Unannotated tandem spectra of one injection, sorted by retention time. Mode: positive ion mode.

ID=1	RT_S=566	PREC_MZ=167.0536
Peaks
103.058	8.4
107.056	13.6
118.031	7.1
120.080	37.0
133.016	50.9
149.039	8.1
150.050	7.7
151.025	100.0
152.022	18.3
153.022	11.4
//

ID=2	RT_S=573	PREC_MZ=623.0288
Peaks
393.970	16.3
413.974	12.4
415.971	11.3
455.987	15.2
475.991	18.4
477.988	30.9
540.005	80.7
541.006	8.8
558.018	28.1
623.031	100.0
//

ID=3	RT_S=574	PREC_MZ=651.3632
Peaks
183.150	19.6
195.111	12.2
211.142	12.6
280.199	21.3
308.195	20.1
322.174	20.6
330.205	20.9
419.226	8.5
427.256	100.0
428.259	21.8
//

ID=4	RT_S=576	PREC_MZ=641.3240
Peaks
120.080	40.3
183.149	100.0
209.090	14.8
211.143	29.2
229.154	29.8
245.128	17.1
286.174	50.0
330.216	29.5
433.242	15.1
538.299	20.1
//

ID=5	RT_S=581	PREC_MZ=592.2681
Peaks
215.112	16.8
255.131	15.9
313.163	22.2
343.160	14.6
346.112	16.0
348.154	33.7
351.159	14.5
382.179	23.3
445.204	100.0
446.210	43.3
//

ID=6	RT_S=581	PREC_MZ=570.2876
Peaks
136.062	33.1
183.111	4.6
195.112	7.5
217.132	6.0
227.066	4.4
230.112	8.5
263.138	74.9
264.142	15.8
360.192	100.0
361.196	17.1
//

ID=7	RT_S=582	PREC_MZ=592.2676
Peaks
126.094	14.8
183.117	10.7
235.108	13.1
271.091	12.7
348.152	17.9
393.208	10.7
445.205	44.1
475.251	10.7
481.212	12.3
592.266	100.0
//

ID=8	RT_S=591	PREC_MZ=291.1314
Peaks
98.060	100.0
118.066	8.5
120.084	12.4
126.027	10.4
126.058	11.6
173.082	12.0
184.076	26.6
185.050	9.9
185.081	15.5
199.091	9.2
//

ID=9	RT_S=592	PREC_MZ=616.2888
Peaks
197.127	52.4
225.125	19.4
243.134	12.8
263.139	40.5
313.112	34.3
327.131	100.0
328.142	13.5
329.141	14.0
354.170	16.2
558.023	15.9
//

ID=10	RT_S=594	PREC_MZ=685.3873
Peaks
211.110	8.6
237.119	5.6
327.137	7.8
368.154	6.1
475.248	6.3
547.461	6.6
572.304	30.8
573.316	5.8
622.027	15.7
685.389	100.0
//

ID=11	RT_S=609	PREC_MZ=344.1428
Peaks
109.100	5.9
113.107	4.4
141.100	41.8
142.107	9.4
183.178	5.9
186.077	3.8
193.136	4.3
211.105	16.0
240.231	100.0
241.235	25.0
//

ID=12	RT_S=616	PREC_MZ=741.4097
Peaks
120.080	18.4
245.088	33.3
255.114	76.3
283.109	100.0
284.114	31.2
380.161	67.8
381.165	26.1
417.136	30.0
465.247	27.5
493.248	25.6
//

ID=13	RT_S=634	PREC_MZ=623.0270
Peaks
331.953	14.1
393.970	27.2
413.976	18.3
455.987	22.2
475.994	20.6
477.988	36.4
540.006	96.8
541.008	14.5
558.017	28.8
623.033	100.0
//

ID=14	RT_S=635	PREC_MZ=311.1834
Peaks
113.059	10.4
113.094	8.6
137.131	8.3
151.079	9.1
153.051	10.0
181.054	13.9
191.106	10.4
209.117	100.0
210.118	15.4
237.109	14.0
//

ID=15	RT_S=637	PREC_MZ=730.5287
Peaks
121.102	7.1
325.276	7.2
415.214	6.9
437.193	33.4
438.198	11.4
589.520	100.0
590.519	34.1
590.576	6.7
591.532	13.4
728.321	7.2
//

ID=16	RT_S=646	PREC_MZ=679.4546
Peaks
95.083	12.3
229.150	10.1
268.259	9.7
351.052	10.4
529.204	8.6
535.476	48.3
536.466	25.4
537.485	16.2
538.468	8.7
679.458	100.0
//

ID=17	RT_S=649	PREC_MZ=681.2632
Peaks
335.216	7.7
537.482	7.3
538.480	6.8
591.278	22.7
622.025	6.7
635.271	8.1
678.441	4.7
679.257	6.3
679.450	20.7
681.271	100.0
//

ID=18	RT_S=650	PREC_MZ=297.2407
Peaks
133.100	21.8
225.041	52.0
248.986	29.0
249.984	17.2
250.158	26.6
265.017	37.0
267.002	40.2
281.045	63.5
283.027	100.0
284.030	36.6
//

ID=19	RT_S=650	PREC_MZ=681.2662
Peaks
537.480	11.8
538.490	10.1
589.259	7.6
591.277	22.4
592.295	17.3
677.433	7.8
678.303	5.7
678.444	5.9
679.454	7.4
681.267	100.0
//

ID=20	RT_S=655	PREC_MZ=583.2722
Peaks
115.074	12.9
120.077	13.5
127.053	6.0
151.060	5.7
173.096	6.5
195.108	6.4
287.141	5.9
321.236	6.9
496.043	5.7
583.274	100.0
//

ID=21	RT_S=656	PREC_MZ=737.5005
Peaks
136.059	5.8
167.981	6.9
254.095	5.8
410.198	8.4
437.196	7.7
448.939	14.9
597.493	6.8
734.488	9.2
735.325	6.4
737.504	100.0
//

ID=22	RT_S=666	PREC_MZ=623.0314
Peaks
331.954	13.0
393.969	23.4
413.975	13.3
415.973	12.6
455.987	18.0
475.992	23.7
477.987	29.8
540.006	100.0
558.014	24.7
623.031	97.0
//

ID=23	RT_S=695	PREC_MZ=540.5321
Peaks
256.259	55.9
257.266	17.8
281.296	18.3
282.276	54.7
283.270	52.9
284.294	42.6
285.035	14.1
311.296	60.3
312.300	24.3
540.536	100.0
//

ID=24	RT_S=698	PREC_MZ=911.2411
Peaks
103.077	8.1
132.066	11.3
147.098	10.5
554.009	100.0
555.016	10.2
556.013	4.6
642.063	4.9
686.084	4.9
909.407	8.8
911.243	20.5
//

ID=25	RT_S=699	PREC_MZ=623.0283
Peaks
331.953	10.1
393.971	21.3
413.979	11.4
415.970	12.7
455.984	14.8
475.993	20.5
477.993	34.7
540.006	74.7
558.017	27.1
623.033	100.0
//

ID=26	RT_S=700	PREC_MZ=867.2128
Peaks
103.075	12.0
147.102	12.5
192.114	5.9
554.006	100.0
555.006	10.5
563.504	8.7
587.553	7.1
588.560	5.3
589.452	5.1
867.209	21.4
//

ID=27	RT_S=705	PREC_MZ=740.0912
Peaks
164.008	8.0
185.076	15.4
242.136	14.3
553.999	10.3
577.519	7.4
597.475	19.2
598.494	7.1
603.540	12.4
738.490	9.6
740.094	100.0
//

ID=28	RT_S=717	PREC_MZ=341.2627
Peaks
119.049	79.2
121.103	87.2
123.092	100.0
138.060	99.2
211.061	72.8
251.163	92.0
263.256	94.4
279.298	84.0
299.118	74.4
299.236	73.6
//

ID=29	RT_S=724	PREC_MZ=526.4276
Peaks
133.085	7.9
136.083	7.9
177.113	9.6
211.144	8.8
302.084	8.5
327.203	19.9
523.600	100.0
524.319	8.5
524.601	43.7
524.643	8.2
//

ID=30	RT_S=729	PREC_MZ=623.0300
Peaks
331.951	12.6
393.969	17.7
415.975	13.9
455.981	16.5
475.991	21.3
477.988	39.4
540.005	89.0
541.006	13.3
558.014	30.7
623.033	100.0
//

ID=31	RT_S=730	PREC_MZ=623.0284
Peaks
331.954	14.9
393.971	29.4
413.978	15.8
455.986	24.4
475.995	28.7
477.988	36.1
540.006	100.0
541.008	13.2
558.015	31.6
623.032	94.1
//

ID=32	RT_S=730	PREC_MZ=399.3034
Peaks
120.908	6.8
156.144	8.2
161.136	7.0
189.023	6.9
291.165	9.9
319.293	6.6
336.196	6.6
336.229	31.2
397.292	10.9
399.306	100.0
//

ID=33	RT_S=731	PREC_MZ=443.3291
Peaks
97.104	3.8
121.102	4.0
125.099	4.3
186.069	6.6
263.278	4.2
266.127	5.5
339.128	4.0
400.088	3.9
441.323	5.3
443.334	100.0
//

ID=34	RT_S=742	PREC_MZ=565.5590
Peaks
118.118	8.3
281.293	13.6
282.277	99.7
283.280	15.7
299.310	13.7
309.326	15.3
310.309	100.0
311.318	17.7
312.328	8.6
327.336	20.5
//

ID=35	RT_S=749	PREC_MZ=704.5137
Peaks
95.085	16.1
109.103	13.6
225.041	21.8
299.064	15.0
355.066	34.8
356.072	13.2
359.023	23.4
360.025	14.0
563.507	100.0
564.504	46.4
//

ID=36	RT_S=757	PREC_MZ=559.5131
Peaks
145.064	5.6
146.089	5.0
155.141	6.1
173.074	6.4
181.098	5.3
221.122	5.8
254.867	5.0
299.052	5.1
352.085	5.1
559.519	100.0
//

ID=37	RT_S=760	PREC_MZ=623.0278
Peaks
331.952	14.1
393.972	15.5
413.976	17.3
415.970	15.1
455.984	17.8
475.991	21.3
477.990	35.3
540.006	99.2
558.015	22.0
623.032	100.0
//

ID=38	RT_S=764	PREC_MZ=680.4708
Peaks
439.195	17.8
495.270	56.7
496.276	18.1
551.326	100.0
552.326	24.3
607.387	58.2
608.392	22.8
663.462	45.0
664.455	12.1
677.429	18.9
//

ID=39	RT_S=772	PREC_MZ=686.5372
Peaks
119.089	27.6
133.081	56.7
153.144	25.5
225.046	23.0
241.250	24.1
359.030	26.8
393.241	26.4
547.466	22.6
549.483	100.0
684.358	39.3
//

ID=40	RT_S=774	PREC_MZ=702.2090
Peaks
223.063	45.0
225.043	23.0
285.009	30.0
299.062	61.3
355.069	100.0
356.069	29.4
357.065	18.2
359.027	46.6
371.101	21.0
429.088	17.7
//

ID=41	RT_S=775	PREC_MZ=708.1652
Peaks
225.055	34.3
285.007	33.1
300.059	38.9
301.063	47.7
356.072	72.6
357.068	100.0
358.066	43.0
360.027	35.1
361.021	42.6
708.167	76.8
//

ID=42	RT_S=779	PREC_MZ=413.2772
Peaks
119.050	66.6
121.031	97.9
155.087	69.5
156.100	89.3
168.084	66.0
191.107	100.0
225.035	79.4
239.114	86.5
293.142	68.1
301.130	68.8
//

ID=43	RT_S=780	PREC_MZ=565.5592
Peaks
281.293	18.0
282.277	87.7
283.283	14.5
284.106	10.0
309.326	19.3
310.310	100.0
311.311	20.9
327.331	10.2
477.205	9.9
565.552	9.3
//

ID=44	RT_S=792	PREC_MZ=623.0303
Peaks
331.951	17.4
393.969	19.8
413.976	12.7
475.991	19.5
477.984	25.3
478.992	10.8
540.003	75.7
540.995	10.6
558.019	27.3
623.034	100.0
//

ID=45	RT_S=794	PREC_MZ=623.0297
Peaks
331.947	11.9
393.970	17.9
413.978	22.3
415.973	17.8
475.997	28.2
477.986	49.4
540.004	100.0
541.006	12.4
558.020	34.9
623.036	98.3
//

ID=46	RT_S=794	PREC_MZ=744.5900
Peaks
95.085	9.1
121.101	9.6
123.117	7.9
147.117	9.2
149.133	9.4
161.130	6.7
177.161	7.1
181.084	11.0
197.078	100.0
198.083	12.0
//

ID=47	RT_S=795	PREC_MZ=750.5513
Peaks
105.067	12.4
141.160	8.6
164.009	11.3
175.136	12.6
197.076	11.3
203.109	8.8
243.048	8.9
368.060	9.2
747.544	11.2
750.551	100.0
//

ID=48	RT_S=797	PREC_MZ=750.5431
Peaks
117.073	5.5
125.091	7.4
177.062	8.1
198.143	6.2
223.097	6.0
249.126	5.7
329.155	6.1
611.144	7.0
747.288	7.2
750.549	100.0
//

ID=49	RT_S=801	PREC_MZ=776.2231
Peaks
223.065	32.0
285.009	19.0
299.062	63.0
300.056	21.2
355.069	100.0
356.067	21.8
357.072	26.0
359.025	44.6
371.100	45.0
373.092	17.1
//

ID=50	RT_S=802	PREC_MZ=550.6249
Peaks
123.006	8.5
178.999	8.3
211.144	7.1
259.154	7.5
347.172	7.2
355.076	10.8
517.207	7.7
531.272	8.5
533.166	7.5
550.628	100.0
//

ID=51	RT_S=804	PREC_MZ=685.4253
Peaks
135.117	3.5
221.088	2.8
239.236	2.9
243.139	2.9
496.264	5.5
552.321	2.7
591.277	3.6
609.399	5.5
682.300	2.7
685.435	100.0
//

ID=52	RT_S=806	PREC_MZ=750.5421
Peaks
101.074	5.8
115.084	6.2
164.155	6.2
176.131	6.0
197.069	5.8
313.038	6.4
327.279	6.0
494.178	5.8
747.586	8.1
750.549	100.0
//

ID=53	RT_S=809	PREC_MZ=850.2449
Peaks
223.062	30.3
285.005	21.5
297.079	15.0
299.062	37.9
355.072	100.0
356.072	26.1
359.032	33.5
360.025	18.1
371.102	36.1
429.087	34.6
//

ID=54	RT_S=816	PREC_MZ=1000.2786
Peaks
299.058	25.1
355.068	100.0
356.070	22.6
357.069	15.6
359.031	34.5
371.101	49.0
372.099	33.0
429.091	30.7
430.084	14.9
445.116	27.6
//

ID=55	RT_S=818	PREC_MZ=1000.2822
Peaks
223.061	23.2
299.059	20.6
355.070	100.0
356.077	21.1
357.067	25.9
359.032	22.2
371.099	50.3
373.099	25.7
429.092	44.8
430.094	19.9
//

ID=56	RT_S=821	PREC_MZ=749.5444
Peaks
132.984	6.0
147.117	8.8
157.099	5.4
197.081	11.0
261.147	6.1
354.106	6.2
393.138	5.5
747.495	5.9
747.541	6.0
749.544	100.0
//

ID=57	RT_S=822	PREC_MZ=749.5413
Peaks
107.084	6.8
123.119	3.7
135.116	4.0
137.135	4.8
186.121	3.3
197.076	3.9
237.110	3.9
565.312	4.5
747.560	3.8
749.550	100.0
//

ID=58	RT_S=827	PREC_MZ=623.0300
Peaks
289.944	10.8
290.928	10.2
333.953	13.9
435.971	9.2
455.986	13.9
475.995	20.1
477.990	34.6
540.010	56.0
558.011	30.5
623.031	100.0
//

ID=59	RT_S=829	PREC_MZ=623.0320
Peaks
285.952	10.6
393.970	28.8
415.976	11.8
455.989	19.0
475.991	20.6
477.991	33.8
540.006	84.9
541.010	18.4
558.013	17.6
623.032	100.0
//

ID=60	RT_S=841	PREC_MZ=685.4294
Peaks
137.001	9.2
175.031	8.5
197.079	8.4
216.919	13.0
225.036	7.0
226.035	9.4
372.951	7.4
415.186	9.0
419.229	7.6
685.434	100.0
//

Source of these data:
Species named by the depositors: Colostethus panamansis
MS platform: maXis
Study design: Bacterial isolates cultured from the skin of Panamanian rocket frogs were extracted and profiled by LC-MS/MS to map metabolites onto a 3D frog model. Isolates come from dorsal and ventral body regions of four frogs. Controls include an R2A medium blank and pure compounds.
Setting: ventral skin
Medium: R2A broth
Extract: ethyl acetate
Title: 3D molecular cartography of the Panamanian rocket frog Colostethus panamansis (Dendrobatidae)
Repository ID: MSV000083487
